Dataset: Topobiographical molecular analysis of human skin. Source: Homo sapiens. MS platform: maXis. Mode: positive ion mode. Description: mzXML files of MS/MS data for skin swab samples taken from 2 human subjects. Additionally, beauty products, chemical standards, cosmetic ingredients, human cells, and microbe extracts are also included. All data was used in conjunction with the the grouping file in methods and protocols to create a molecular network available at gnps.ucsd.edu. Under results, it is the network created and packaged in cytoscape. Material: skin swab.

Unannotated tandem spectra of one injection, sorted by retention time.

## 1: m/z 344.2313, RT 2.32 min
105.033:12 / 113.077:3 / 131.068:5 / 133.085:41 / 134.091:5 / 147.041:3 / 163.074:50 / 164.079:7 / 164.916:3 / 165.075:3 / 176.112:3 / 177.111:34 / 178.114:3 / 187.103:6 / 199.073:4 / 211.072:7 / 215.094:3 / 221.137:5 / 239.145:6 / 265.165:6 / 283.174:7 / 283.268:3 / 301.143:5 / 319.063:4 / 327.202:100 / 328.204:19 / 329.199:5 / 344.230:6

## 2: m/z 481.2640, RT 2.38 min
147.077:9 / 149.061:7 / 151.045:10 / 153.029:8 / 159.202:7 / 160.988:7 / 182.061:6 / 193.107:6 / 221.075:10 / 232.023:7 / 244.124:8 / 250.109:14 / 251.123:17 / 253.127:8 / 257.125:7 / 259.025:7 / 267.119:6 / 285.152:7 / 313.170:7 / 314.082:8 / 341.196:9 / 370.132:7 / 386.140:8 / 410.988:6 / 435.187:7 / 478.232:10 / 479.161:6 / 481.260:100

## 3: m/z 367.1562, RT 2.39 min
121.038:8 / 173.072:10 / 184.065:7 / 201.126:10 / 214.025:9 / 240.075:7 / 243.081:7 / 251.104:7 / 295.993:7 / 304.176:8 / 339.223:7 / 347.304:8 / 349.133:14 / 365.134:100

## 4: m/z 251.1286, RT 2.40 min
108.087:29 / 110.107:33 / 115.049:26 / 120.076:33 / 123.112:49 / 127.049:33 / 131.088:28 / 135.042:31 / 144.089:40 / 159.076:31 / 175.113:26 / 176.083:28 / 189.053:32 / 189.089:26 / 191.059:28 / 191.995:37 / 193.201:29 / 203.069:28 / 207.145:29 / 213.087:26 / 213.112:76 / 215.129:31 / 226.955:29 / 232.077:22 / 249.066:26 / 249.111:100

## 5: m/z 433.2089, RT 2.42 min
97.068:3 / 115.039:3 / 123.039:3 / 133.087:10 / 135.095:4 / 151.039:3 / 165.070:3 / 173.080:4 / 177.111:8 / 178.123:4 / 219.114:3 / 231.167:3 / 233.081:3 / 239.149:4 / 263.083:3 / 265.105:3 / 285.935:3 / 303.085:3 / 309.190:3 / 352.183:3 / 371.231:6 / 398.247:4 / 415.252:21 / 416.250:5 / 417.265:5 / 419.200:3 / 431.138:3 / 433.204:100

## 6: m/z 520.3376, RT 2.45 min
117.090:6 / 120.085:6 / 133.086:15 / 141.104:6 / 177.111:12 / 209.158:5 / 211.095:5 / 221.136:7 / 227.101:6 / 239.148:9 / 266.139:5 / 267.154:6 / 275.832:6 / 283.168:7 / 323.143:5 / 327.205:7 / 334.203:6 / 337.111:12 / 399.239:6 / 413.220:6 / 415.245:9 / 500.273:9 / 503.303:100 / 503.495:6 / 504.308:28 / 505.311:13 / 513.557:6 / 516.494:6

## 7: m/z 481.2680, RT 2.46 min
135.114:35 / 136.047:35 / 137.056:100 / 165.059:40 / 182.074:36 / 184.077:38 / 227.143:38 / 248.051:45 / 267.165:38 / 271.095:44 / 274.200:35 / 281.104:35 / 281.130:25 / 284.065:44 / 290.112:44 / 309.119:35 / 311.094:35 / 334.141:38 / 337.096:36 / 347.139:25 / 403.194:44 / 432.950:36 / 449.217:36 / 461.283:31 / 478.225:33 / 479.115:42 / 479.226:36

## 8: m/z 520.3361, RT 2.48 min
95.082:11 / 133.086:23 / 189.083:12 / 209.055:14 / 219.097:13 / 221.133:19 / 247.936:12 / 249.120:12 / 291.183:12 / 306.169:13 / 309.200:15 / 310.193:13 / 325.143:16 / 337.110:13 / 340.935:12 / 346.023:12 / 371.224:21 / 423.905:12 / 494.569:12 / 500.275:18 / 503.306:100 / 503.393:12 / 504.307:48 / 505.293:24 / 518.203:12 / 518.284:22 / 518.616:15 / 520.331:76

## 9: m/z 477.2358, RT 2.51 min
95.059:3 / 114.070:3 / 115.044:3 / 133.084:12 / 137.062:5 / 169.050:3 / 177.109:10 / 183.149:3 / 221.135:5 / 239.153:6 / 242.032:3 / 249.123:6 / 251.128:4 / 258.121:3 / 265.134:3 / 265.157:6 / 280.124:3 / 285.105:3 / 337.099:3 / 347.101:3 / 371.226:8 / 391.145:3 / 415.262:3 / 457.240:4 / 459.279:42 / 460.280:13 / 461.289:4 / 477.229:100

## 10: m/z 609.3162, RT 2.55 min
113.062:7 / 133.083:7 / 191.120:7 / 211.063:7 / 215.071:6 / 249.091:9 / 249.126:7 / 267.154:19 / 279.081:6 / 294.155:7 / 309.126:8 / 353.193:7 / 355.132:8 / 365.137:9 / 366.125:6 / 397.196:7 / 399.208:8 / 413.159:7 / 421.073:6 / 435.037:6 / 494.180:10 / 550.643:8 / 567.188:8 / 588.338:5 / 589.325:10 / 606.282:8 / 607.222:6 / 609.310:100

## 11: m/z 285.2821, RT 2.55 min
110.107:24 / 115.085:27 / 129.091:22 / 130.048:22 / 145.121:30 / 153.125:21 / 163.147:28 / 167.142:45 / 173.161:43 / 177.163:38 / 178.025:29 / 180.006:23 / 181.051:22 / 191.182:30 / 195.101:22 / 195.171:21 / 201.181:42 / 205.124:21 / 212.124:25 / 215.200:21 / 233.119:23 / 235.084:25 / 235.126:24 / 247.131:38 / 247.232:35 / 250.074:27 / 265.142:23 / 283.151:100

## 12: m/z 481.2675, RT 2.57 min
102.055:6 / 133.046:5 / 137.055:6 / 138.059:6 / 191.106:5 / 192.111:6 / 194.075:5 / 195.070:5 / 222.070:5 / 241.136:5 / 242.078:5 / 250.140:5 / 251.126:6 / 259.086:5 / 265.089:5 / 265.145:5 / 267.156:7 / 268.079:6 / 277.148:5 / 283.090:5 / 285.128:5 / 314.999:5 / 315.123:10 / 321.101:5 / 337.113:5 / 461.294:6 / 464.391:5 / 481.261:100

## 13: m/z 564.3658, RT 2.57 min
114.017:11 / 121.080:12 / 133.086:28 / 167.068:14 / 232.072:11 / 239.090:12 / 265.108:11 / 265.159:19 / 267.153:14 / 297.112:11 / 301.101:11 / 307.155:11 / 323.138:21 / 338.111:14 / 365.134:14 / 415.249:13 / 416.086:12 / 439.394:11 / 451.200:13 / 462.084:11 / 501.179:11 / 510.017:12 / 544.304:21 / 547.337:64 / 548.332:24 / 549.313:12 / 562.287:12 / 564.358:100

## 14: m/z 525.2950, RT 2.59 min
125.097:33 / 143.047:36 / 180.078:33 / 199.025:39 / 203.053:33 / 205.095:33 / 211.095:26 / 215.050:36 / 225.077:31 / 266.161:38 / 267.157:30 / 281.139:23 / 285.132:33 / 296.078:31 / 301.118:38 / 323.144:26 / 352.052:30 / 365.136:30 / 375.140:31 / 438.216:38 / 484.943:38 / 505.318:21 / 509.505:33 / 522.264:100 / 523.262:64 / 523.335:44

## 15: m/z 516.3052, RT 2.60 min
99.043:11 / 109.027:7 / 123.042:8 / 133.086:21 / 171.062:8 / 177.109:19 / 181.050:14 / 226.102:12 / 233.084:9 / 245.085:10 / 246.144:8 / 249.132:8 / 279.114:7 / 281.141:9 / 283.173:10 / 306.162:7 / 327.194:8 / 349.191:13 / 367.021:8 / 371.230:7 / 411.222:9 / 417.170:8 / 455.244:8 / 455.280:8 / 499.272:100 / 500.279:48 / 503.302:26 / 516.298:50

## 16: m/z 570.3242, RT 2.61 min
131.084:9 / 138.030:8 / 143.123:9 / 143.928:10 / 160.051:9 / 167.070:10 / 181.047:17 / 237.114:14 / 249.124:13 / 282.138:9 / 289.141:9 / 291.034:9 / 293.137:10 / 299.878:8 / 307.116:9 / 316.270:10 / 321.140:17 / 323.146:9 / 337.105:12 / 339.172:9 / 354.163:8 / 355.211:10 / 404.740:9 / 435.154:9 / 473.172:9 / 505.242:9 / 568.083:9 / 570.317:100

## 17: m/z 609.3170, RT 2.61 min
205.101:42 / 225.137:30 / 229.074:30 / 245.141:29 / 267.153:29 / 277.138:27 / 289.022:26 / 293.126:23 / 303.046:42 / 325.042:32 / 327.031:27 / 337.103:30 / 365.129:100 / 365.218:36 / 366.137:18 / 381.167:26 / 392.216:32 / 408.155:27 / 434.673:29 / 498.343:30 / 589.333:26 / 606.032:36 / 606.232:27 / 606.351:26 / 607.214:44 / 607.353:62

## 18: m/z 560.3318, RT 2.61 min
133.089:29 / 155.067:9 / 171.041:8 / 176.099:9 / 176.986:8 / 177.109:56 / 179.122:10 / 182.055:9 / 191.090:12 / 197.080:12 / 201.112:8 / 215.083:10 / 247.979:10 / 273.036:8 / 305.161:12 / 307.182:10 / 309.193:8 / 311.148:10 / 337.097:12 / 353.183:9 / 397.232:9 / 481.586:10 / 543.299:100 / 544.298:37 / 545.308:9 / 547.331:99 / 555.966:9 / 560.327:47

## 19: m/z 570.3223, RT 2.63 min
115.964:40 / 129.100:32 / 131.050:30 / 159.039:30 / 181.048:68 / 191.068:33 / 207.093:40 / 220.097:30 / 226.099:30 / 230.104:30 / 231.092:35 / 237.111:33 / 247.103:32 / 268.165:30 / 273.131:37 / 285.092:30 / 291.129:57 / 325.168:32 / 337.096:60 / 343.101:37 / 361.160:37 / 365.148:35 / 398.116:33 / 399.148:40 / 423.259:32 / 451.208:32 / 533.219:38 / 567.287:100

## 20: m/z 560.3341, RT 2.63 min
89.061:8 / 133.083:12 / 155.067:8 / 177.109:19 / 181.047:15 / 197.081:9 / 199.101:8 / 221.140:11 / 231.050:11 / 261.133:13 / 265.159:12 / 267.173:8 / 285.122:9 / 303.050:8 / 309.193:12 / 332.171:9 / 333.204:9 / 338.133:8 / 343.104:10 / 349.186:14 / 358.219:8 / 411.222:10 / 418.755:10 / 441.272:9 / 543.302:100 / 544.307:30 / 545.305:13 / 547.326:68

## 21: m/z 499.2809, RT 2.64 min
103.064:8 / 133.086:29 / 136.077:7 / 137.061:16 / 151.094:12 / 153.054:11 / 155.071:14 / 173.077:9 / 177.114:23 / 181.048:32 / 195.122:9 / 199.060:13 / 199.094:11 / 219.116:11 / 239.149:11 / 243.123:15 / 261.133:10 / 305.156:20 / 306.162:9 / 307.155:11 / 325.090:8 / 343.100:8 / 349.182:14 / 350.196:8 / 411.226:10 / 455.248:11 / 497.236:27 / 499.275:100

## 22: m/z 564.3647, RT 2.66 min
133.085:16 / 161.086:4 / 161.111:4 / 175.097:6 / 177.110:23 / 221.138:12 / 222.155:6 / 265.166:5 / 268.163:4 / 280.132:4 / 297.116:4 / 309.128:5 / 309.191:6 / 337.099:5 / 353.215:10 / 365.135:5 / 415.256:7 / 421.189:4 / 441.259:4 / 447.180:4 / 459.280:8 / 544.302:5 / 545.304:6 / 546.304:4 / 547.332:100 / 548.332:28 / 549.336:8 / 550.338:4

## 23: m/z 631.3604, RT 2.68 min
126.019:9 / 133.082:33 / 161.061:10 / 177.110:20 / 181.050:9 / 199.098:18 / 224.079:8 / 226.099:8 / 233.081:9 / 239.150:9 / 259.064:8 / 259.131:9 / 299.138:8 / 305.156:14 / 316.123:9 / 327.199:9 / 349.180:16 / 371.135:8 / 437.234:14 / 445.105:10 / 480.522:9 / 543.289:11 / 544.308:13 / 555.061:11 / 587.316:19 / 589.318:11 / 605.949:11 / 631.353:100

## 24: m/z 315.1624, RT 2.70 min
100.054:8 / 105.034:13 / 120.080:15 / 131.046:14 / 149.057:72 / 151.038:23 / 156.091:8 / 158.106:9 / 166.088:8 / 182.230:9 / 197.057:9 / 199.072:12 / 211.074:39 / 212.080:12 / 219.099:9 / 219.121:10 / 225.094:32 / 231.176:9 / 237.090:14 / 238.098:9 / 241.085:10 / 246.129:9 / 258.245:9 / 261.123:10 / 279.136:100 / 280.140:33 / 284.079:9 / 313.144:19

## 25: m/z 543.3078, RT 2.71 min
133.084:83 / 140.041:30 / 153.055:38 / 155.069:23 / 167.070:26 / 173.079:30 / 175.098:28 / 177.111:100 / 181.050:32 / 195.123:30 / 217.107:26 / 219.103:25 / 221.139:26 / 243.120:41 / 261.132:35 / 283.174:36 / 287.145:37 / 305.157:42 / 306.163:30 / 327.202:26 / 331.175:31 / 337.107:28 / 343.104:25 / 349.186:43 / 367.190:29 / 393.208:26 / 499.271:43 / 541.261:47

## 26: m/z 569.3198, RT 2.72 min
137.059:4 / 167.070:4 / 181.049:8 / 193.087:4 / 199.057:4 / 201.089:4 / 219.103:20 / 220.103:4 / 221.101:4 / 249.108:10 / 263.150:4 / 267.117:7 / 281.114:4 / 283.894:4 / 288.141:4 / 315.104:4 / 323.147:4 / 337.204:4 / 360.057:4 / 389.131:4 / 392.188:4 / 505.313:4 / 549.332:5 / 565.282:13 / 566.286:44 / 566.365:6 / 567.286:16 / 569.314:100

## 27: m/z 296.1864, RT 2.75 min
95.086:8 / 109.102:8 / 123.079:8 / 124.080:7 / 133.086:41 / 134.092:8 / 144.074:8 / 155.099:7 / 166.090:8 / 169.063:8 / 177.111:27 / 178.022:7 / 181.047:14 / 199.123:9 / 209.113:9 / 222.142:8 / 239.234:55 / 240.235:10 / 243.149:12 / 257.246:100 / 258.244:21 / 275.256:27 / 278.129:8 / 279.138:19 / 285.159:8 / 287.133:8 / 294.168:8 / 296.185:20

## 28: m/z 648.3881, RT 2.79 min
129.054:4 / 152.088:4 / 153.068:5 / 177.112:5 / 255.076:6 / 261.131:5 / 274.154:5 / 288.154:6 / 305.155:12 / 307.144:4 / 313.057:4 / 337.101:10 / 338.104:4 / 349.179:5 / 367.192:5 / 371.226:8 / 389.123:5 / 393.216:5 / 419.133:5 / 481.277:5 / 525.301:6 / 569.311:4 / 587.321:4 / 631.351:85 / 632.361:26 / 638.052:6 / 646.413:5 / 648.381:100

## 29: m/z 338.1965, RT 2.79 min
95.047:45 / 110.063:48 / 111.041:38 / 128.986:40 / 133.085:100 / 151.095:69 / 173.085:72 / 185.108:45 / 186.093:43 / 197.112:48 / 215.094:45 / 230.116:53 / 240.241:38 / 241.136:40 / 243.121:53 / 285.169:48 / 287.166:41 / 306.044:43 / 307.670:43 / 316.178:45 / 319.167:38 / 327.173:72 / 327.677:97 / 328.168:43

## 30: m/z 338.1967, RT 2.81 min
100.047:21 / 107.051:22 / 111.042:22 / 123.079:22 / 129.052:31 / 133.085:57 / 172.088:23 / 175.098:37 / 177.105:21 / 195.130:22 / 197.106:100 / 210.114:21 / 217.103:27 / 219.123:57 / 237.160:23 / 241.132:57 / 244.132:22 / 261.129:21 / 274.136:32 / 283.171:26 / 301.215:22 / 305.162:29 / 307.177:24 / 309.091:22 / 319.285:25 / 327.675:57 / 336.026:23 / 336.192:27

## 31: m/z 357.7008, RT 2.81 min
99.047:11 / 105.034:12 / 131.068:8 / 144.043:10 / 163.074:53 / 174.078:9 / 177.106:10 / 186.082:13 / 199.098:14 / 219.125:16 / 230.113:21 / 252.128:19 / 263.144:9 / 274.133:8 / 285.164:12 / 296.148:10 / 305.154:14 / 337.654:10 / 338.190:56 / 338.697:36 / 343.158:10 / 346.705:36 / 347.210:15 / 349.183:100 / 349.684:31 / 350.188:22 / 350.682:9 / 351.176:8

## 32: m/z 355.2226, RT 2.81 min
133.083:23 / 147.034:11 / 161.061:10 / 207.067:11 / 219.125:10 / 239.122:10 / 241.129:10 / 252.126:12 / 257.173:9 / 285.164:11 / 287.145:11 / 293.678:10 / 305.151:14 / 318.175:9 / 331.169:12 / 338.194:97 / 338.694:25 / 339.188:17 / 346.705:40 / 347.202:18 / 348.187:11 / 349.182:100 / 349.685:29 / 350.178:11 / 353.166:21 / 353.196:12 / 353.277:14 / 355.222:9

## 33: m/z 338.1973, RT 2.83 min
121.082:19 / 133.084:100 / 144.080:23 / 155.067:33 / 157.084:23 / 163.096:20 / 164.067:27 / 166.094:20 / 173.080:18 / 188.108:21 / 197.111:78 / 208.954:21 / 219.120:73 / 227.140:19 / 238.135:21 / 241.135:55 / 243.124:24 / 252.129:19 / 261.131:30 / 263.147:25 / 285.159:20 / 303.154:19 / 307.172:19 / 321.159:29 / 323.149:34 / 327.170:68 / 327.668:60 / 336.162:49

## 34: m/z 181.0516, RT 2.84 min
97.968:11 / 98.975:6 / 101.096:13 / 107.069:63 / 108.075:10 / 110.038:5 / 113.956:5 / 119.059:9 / 119.102:5 / 122.100:6 / 123.011:5 / 128.051:6 / 131.037:6 / 137.093:5 / 138.033:5 / 141.090:5 / 142.026:6 / 145.018:5 / 152.010:5 / 153.054:15 / 154.054:10 / 154.096:6 / 159.066:6 / 163.132:79 / 164.132:7 / 167.024:5 / 171.061:8 / 181.050:100

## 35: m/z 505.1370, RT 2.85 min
127.075:38 / 132.067:34 / 134.103:39 / 135.118:36 / 137.094:36 / 147.048:36 / 149.129:43 / 159.071:33 / 167.060:36 / 177.162:41 / 190.132:41 / 191.136:54 / 198.067:41 / 200.064:36 / 209.153:100 / 210.154:64 / 211.169:56 / 241.102:36 / 263.092:36 / 295.082:41 / 305.099:33 / 308.169:41 / 335.163:41 / 345.166:33 / 369.061:33 / 394.175:38 / 427.145:36 / 488.086:38

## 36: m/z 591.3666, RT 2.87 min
125.099:9 / 130.100:8 / 131.041:8 / 131.069:14 / 133.086:60 / 134.087:9 / 160.071:9 / 175.084:8 / 177.111:41 / 181.053:10 / 183.063:9 / 195.098:9 / 219.125:9 / 221.137:23 / 222.137:8 / 265.160:28 / 267.165:16 / 300.136:9 / 309.190:9 / 311.191:10 / 327.196:28 / 383.212:8 / 397.244:18 / 459.277:10 / 485.290:12 / 503.310:12 / 547.334:10 / 591.358:100

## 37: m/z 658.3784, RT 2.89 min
120.085:4 / 131.077:4 / 137.055:5 / 174.971:4 / 181.051:4 / 182.155:5 / 183.106:5 / 203.098:4 / 209.095:4 / 239.139:4 / 243.119:4 / 285.124:6 / 305.137:4 / 333.095:5 / 357.166:5 / 359.130:4 / 360.956:4 / 481.267:4 / 498.099:4 / 499.182:4 / 618.607:4 / 640.183:4 / 654.338:24 / 654.425:5 / 655.270:4 / 655.338:31 / 656.337:16 / 658.370:100

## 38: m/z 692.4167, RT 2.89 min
103.037:7 / 111.045:10 / 125.057:6 / 127.110:7 / 131.070:7 / 177.112:8 / 178.120:7 / 181.048:6 / 185.110:7 / 213.116:7 / 221.143:6 / 233.115:7 / 238.764:7 / 247.068:6 / 325.098:7 / 327.002:7 / 341.148:7 / 351.163:7 / 407.180:7 / 474.288:8 / 552.894:7 / 580.116:7 / 587.318:7 / 614.337:7 / 636.441:7 / 675.379:100 / 676.381:40 / 677.389:9

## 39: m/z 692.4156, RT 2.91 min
113.055:7 / 133.085:14 / 151.053:8 / 155.068:7 / 156.071:6 / 177.108:7 / 194.000:6 / 219.119:7 / 243.122:8 / 287.119:6 / 303.074:6 / 328.143:6 / 329.094:6 / 338.107:6 / 344.118:7 / 349.191:10 / 366.111:9 / 394.212:9 / 412.061:6 / 493.575:7 / 497.106:7 / 538.161:6 / 588.324:6 / 673.004:6 / 675.379:100 / 676.380:52 / 677.385:14 / 678.382:12

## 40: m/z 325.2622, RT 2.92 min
103.049:8 / 107.069:40 / 111.079:8 / 124.080:16 / 129.061:8 / 133.085:20 / 134.099:8 / 139.038:9 / 141.033:9 / 151.041:10 / 163.080:14 / 163.132:83 / 164.100:8 / 164.137:17 / 174.152:11 / 182.105:8 / 191.177:10 / 226.084:10 / 245.116:8 / 249.242:8 / 265.254:9 / 267.155:10 / 267.267:27 / 271.078:9 / 285.278:100 / 286.280:21 / 295.127:9 / 303.283:17

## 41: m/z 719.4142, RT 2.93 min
111.044:16 / 115.053:11 / 133.046:9 / 133.088:22 / 137.062:8 / 149.044:8 / 151.095:8 / 155.030:9 / 181.053:10 / 195.073:9 / 240.145:8 / 258.958:10 / 261.142:9 / 265.157:9 / 276.100:10 / 287.145:13 / 331.174:17 / 349.181:9 / 351.123:9 / 363.203:9 / 371.234:11 / 424.216:10 / 438.228:9 / 660.146:10 / 670.283:14 / 673.349:9 / 703.151:9 / 719.408:100

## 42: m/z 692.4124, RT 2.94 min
94.040:3 / 99.041:4 / 102.067:3 / 133.083:8 / 155.069:3 / 156.076:4 / 177.114:6 / 181.048:3 / 215.076:3 / 220.141:3 / 247.049:3 / 261.132:5 / 283.170:3 / 287.151:4 / 305.158:3 / 326.995:3 / 331.166:3 / 349.188:4 / 393.206:8 / 517.294:3 / 587.332:4 / 631.362:5 / 675.380:46 / 676.381:25 / 677.383:8 / 679.411:3 / 680.422:3 / 692.407:100

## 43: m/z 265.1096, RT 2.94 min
111.012:21 / 115.055:42 / 123.115:21 / 125.096:65 / 128.059:24 / 131.038:25 / 144.057:23 / 171.100:67 / 172.106:26 / 173.058:45 / 182.106:65 / 187.071:31 / 189.112:57 / 190.060:48 / 205.084:78 / 206.087:55 / 209.115:21 / 223.089:21 / 227.127:100 / 228.132:26 / 230.089:24 / 231.076:23 / 236.071:26 / 241.098:22 / 245.136:85 / 257.048:23 / 261.190:22 / 263.122:25

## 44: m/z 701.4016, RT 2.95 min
133.086:2 / 185.121:1 / 193.086:1 / 267.129:1 / 279.137:1 / 287.145:1 / 301.097:1 / 320.000:1 / 327.156:1 / 345.169:1 / 380.031:1 / 422.747:1 / 494.158:1 / 551.296:1 / 581.447:1 / 620.373:1 / 621.364:1 / 680.411:2 / 681.417:6 / 682.428:2 / 696.120:1 / 697.362:28 / 697.429:3 / 698.365:60 / 698.444:8 / 699.134:1 / 699.367:18 / 701.393:100

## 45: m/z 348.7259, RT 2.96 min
99.044:4 / 133.084:14 / 155.097:4 / 168.123:3 / 177.113:3 / 185.114:100 / 186.118:9 / 187.122:4 / 199.089:3 / 199.126:6 / 217.108:3 / 219.122:7 / 221.140:6 / 232.129:3 / 241.137:5 / 243.124:5 / 252.127:6 / 265.165:8 / 285.163:5 / 287.144:4 / 305.154:4 / 310.086:3 / 318.193:5 / 338.192:18 / 338.693:5 / 340.206:19 / 340.709:3 / 347.195:4

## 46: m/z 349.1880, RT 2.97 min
99.039:5 / 133.086:23 / 155.098:7 / 175.096:5 / 177.110:15 / 185.114:100 / 186.118:9 / 188.101:7 / 195.126:8 / 199.129:12 / 208.106:10 / 210.118:7 / 219.120:11 / 221.139:10 / 230.107:9 / 243.149:6 / 252.123:19 / 263.143:6 / 294.167:6 / 296.157:7 / 310.097:9 / 329.182:6 / 338.191:39 / 338.691:18 / 339.195:9 / 340.207:26 / 340.710:22 / 347.166:7

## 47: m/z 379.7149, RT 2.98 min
133.086:26 / 177.113:8 / 179.116:8 / 187.093:7 / 197.105:7 / 199.061:6 / 219.123:19 / 221.137:8 / 230.113:12 / 232.081:6 / 274.136:9 / 296.146:10 / 307.182:11 / 331.174:9 / 343.130:7 / 360.203:54 / 360.712:15 / 361.705:9 / 368.718:16 / 369.216:26 / 369.716:7 / 371.157:10 / 371.196:100 / 371.699:49 / 372.200:16 / 372.700:7 / 377.193:8 / 377.230:14

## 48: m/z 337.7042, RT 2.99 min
133.085:28 / 144.076:6 / 166.088:9 / 177.112:17 / 188.102:13 / 199.120:7 / 210.115:5 / 219.120:10 / 221.136:8 / 232.129:7 / 233.071:7 / 241.134:8 / 243.149:5 / 251.075:7 / 254.139:6 / 265.165:8 / 276.150:9 / 277.098:6 / 285.160:6 / 298.174:6 / 307.174:9 / 318.196:39 / 318.698:13 / 321.122:5 / 326.705:8 / 329.186:100 / 329.687:28 / 330.188:6

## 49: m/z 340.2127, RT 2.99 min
102.068:12 / 105.033:11 / 124.079:18 / 133.085:32 / 155.097:61 / 163.076:39 / 166.089:14 / 177.110:74 / 188.102:12 / 195.123:16 / 199.123:11 / 210.113:20 / 219.119:15 / 221.137:32 / 232.129:18 / 241.137:11 / 243.154:12 / 265.167:13 / 285.160:14 / 296.180:11 / 307.675:15 / 329.186:100 / 329.686:59 / 330.188:16 / 337.671:25 / 337.703:14 / 338.176:25 / 338.672:16

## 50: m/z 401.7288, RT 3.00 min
99.041:7 / 133.087:16 / 167.067:7 / 177.116:6 / 185.110:7 / 211.098:7 / 217.084:6 / 230.112:10 / 241.131:8 / 243.120:7 / 247.097:7 / 252.127:7 / 263.149:7 / 274.136:10 / 340.181:6 / 349.187:9 / 371.150:7 / 382.218:25 / 382.722:25 / 383.143:12 / 383.218:13 / 390.731:13 / 391.235:23 / 393.210:100 / 393.710:61 / 394.212:17 / 394.711:7 / 399.240:7

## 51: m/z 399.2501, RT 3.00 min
133.086:7 / 159.082:7 / 177.111:8 / 208.099:8 / 211.093:22 / 252.123:14 / 261.140:6 / 264.080:9 / 274.136:7 / 293.678:6 / 296.157:7 / 305.163:7 / 315.084:9 / 331.171:6 / 347.163:7 / 349.184:7 / 375.203:7 / 382.217:35 / 382.721:19 / 383.151:7 / 383.224:18 / 390.731:59 / 391.233:27 / 391.732:11 / 393.211:100 / 393.714:38 / 394.206:12 / 397.216:10
